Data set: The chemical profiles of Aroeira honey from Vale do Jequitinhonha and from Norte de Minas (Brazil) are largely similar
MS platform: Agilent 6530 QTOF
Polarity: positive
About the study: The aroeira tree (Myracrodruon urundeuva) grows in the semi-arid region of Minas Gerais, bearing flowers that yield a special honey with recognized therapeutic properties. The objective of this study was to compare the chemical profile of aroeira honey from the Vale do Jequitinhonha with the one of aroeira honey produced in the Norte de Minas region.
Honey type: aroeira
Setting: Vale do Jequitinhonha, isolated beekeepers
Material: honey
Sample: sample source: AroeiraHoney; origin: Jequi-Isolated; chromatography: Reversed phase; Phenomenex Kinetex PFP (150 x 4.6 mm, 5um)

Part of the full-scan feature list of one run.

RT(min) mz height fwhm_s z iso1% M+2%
11.58 311.141 1.4e3 7 - - -
11.58 164.929 1.4e3 7 - - -
11.58 394.301 1.4e3 8 - - -
11.58 233.132 1.3e3 15 - - -
11.58 149.112 1.2e3 7 - - -
11.58 478.167 1.1e3 6 - - -
11.58 253.105 1.1e3 12 - - -
11.58 163.119 1.1e3 11 - - -
11.58 281.101 1.0e3 4 - - -
11.58 134.097 1.0e3 19 - - -
11.58 221.115 9.2e2 8 - - -
11.59 108.080 3.9e3 111 - - -
11.59 641.336 1.7e3 4 1 36 -
11.59 109.074 1.7e3 17 - - -
11.59 382.144 1.2e3 5 - - -
11.60 257.134 3.4e3 11 - - -
11.60 149.046 2.5e3 5 - - -
11.60 237.106 1.5e3 11 - - -
11.60 351.138 1.2e3 5 - - -
11.60 325.271 1.1e3 16 - - -
11.61 229.140 2.2e3 6 - - -
11.61 384.195 1.3e3 5 - - -
11.61 116.931 9.5e2 29 - - -
11.62 315.159 2.3e3 6 - - -
11.62 198.129 1.2e3 4 - - -
11.62 311.105 1.0e3 8 - - -
11.63 349.095 2.3e3 9 - - -
11.63 121.099 1.5e3 12 - - -
11.63 281.098 1.5e3 6 - - -
11.63 269.099 1.5e3 5 - - -
11.63 137.098 1.5e3 8 - - -
11.63 152.018 1.4e3 4 - - -
11.63 341.265 1.3e3 9 - - -
11.63 127.074 1.0e3 4 - - -
11.64 273.168 1.9e3 11 - - -
11.64 251.127 1.0e3 7 - - -
11.64 269.133 9.2e2 6 - - -
11.65 227.124 3.8e3 5 - - -
11.65 391.284 2.3e3 59 - - -
11.65 261.102 2.2e3 5 - - -
11.65 181.053 2.1e3 6 - - -
11.65 317.119 1.2e3 7 - - -
11.65 315.109 1.2e3 6 - - -
11.65 408.125 1.1e3 6 - - -
11.66 223.130 2.4e3 8 - - -
11.66 102.127 2.2e3 45 - - -
11.66 337.117 1.7e3 7 - - -
11.66 532.295 1.7e3 4 - - -
11.66 261.132 1.6e3 2 - - -
11.66 386.141 1.6e3 3 - - -
11.66 122.130 1.5e3 7 - - -
11.66 133.099 1.4e3 6 - - -
11.66 265.101 1.3e3 7 - - -
11.66 363.117 1.3e3 9 - - -
11.66 119.085 1.2e3 7 - - -
11.66 261.043 1.2e3 24 - - -
11.66 323.139 1.1e3 4 - - -
11.67 195.094 2.3e3 7 - - -
11.67 243.120 2.3e3 7 - - -
11.67 201.123 1.7e3 61 - - -
11.67 244.942 1.6e3 6 - - -
11.67 217.081 1.5e3 5 - - -
11.67 209.115 1.1e3 6 - - -
11.67 239.129 9.2e2 7 - - -
11.68 277.133 2.3e3 5 - - -
11.68 477.821 1.3e3 32 - - -
11.68 123.116 1.2e3 5 - - -
11.68 193.069 1.1e3 11 - - -
11.68 160.991 1.1e3 5 - - -
11.68 151.111 1.0e3 6 - - -
11.68 406.217 2.9e3 5 2 41 -
11.68 280.151 1.5e3 4 - - -
11.68 217.107 1.2e3 8 - - -
11.68 255.120 1.1e3 7 - - -
11.68 278.138 9.2e2 5 - - -
11.69 373.183 2.6e3 5 - - -
11.69 410.148 2.2e3 4 1 40 -
11.69 318.121 1.6e3 5 - - -
11.69 191.104 1.3e3 12 - - -
11.69 287.145 1.1e3 5 - - -
11.69 225.018 9.7e2 6 - - -
11.69 450.211 9.4e2 8 - - -
11.70 261.129 1.6e3 4 - - -
11.70 179.069 1.2e3 17 - - -
11.71 263.121 1.1e3 7 - - -
11.72 455.179 1.7e3 7 - - -
11.72 309.119 1.7e3 5 - - -
11.72 317.125 1.4e3 5 - - -
11.72 100.931 1.2e3 12 - - -
11.72 355.167 1.0e3 9 - - -
11.72 193.158 9.5e2 14 - - -
11.72 121.096 9.2e2 5 - - -
11.73 130.065 1.7e3 5 - - -
11.73 158.059 1.3e3 4 - - -
11.73 281.045 1.2e3 2 - - -
11.73 241.138 1.1e3 4 - - -
11.73 134.892 1.1e3 32 - - -
11.73 336.104 9.4e2 6 - - -
11.74 331.104 1.5e3 3 - - -
11.74 307.111 1.4e3 10 - - -
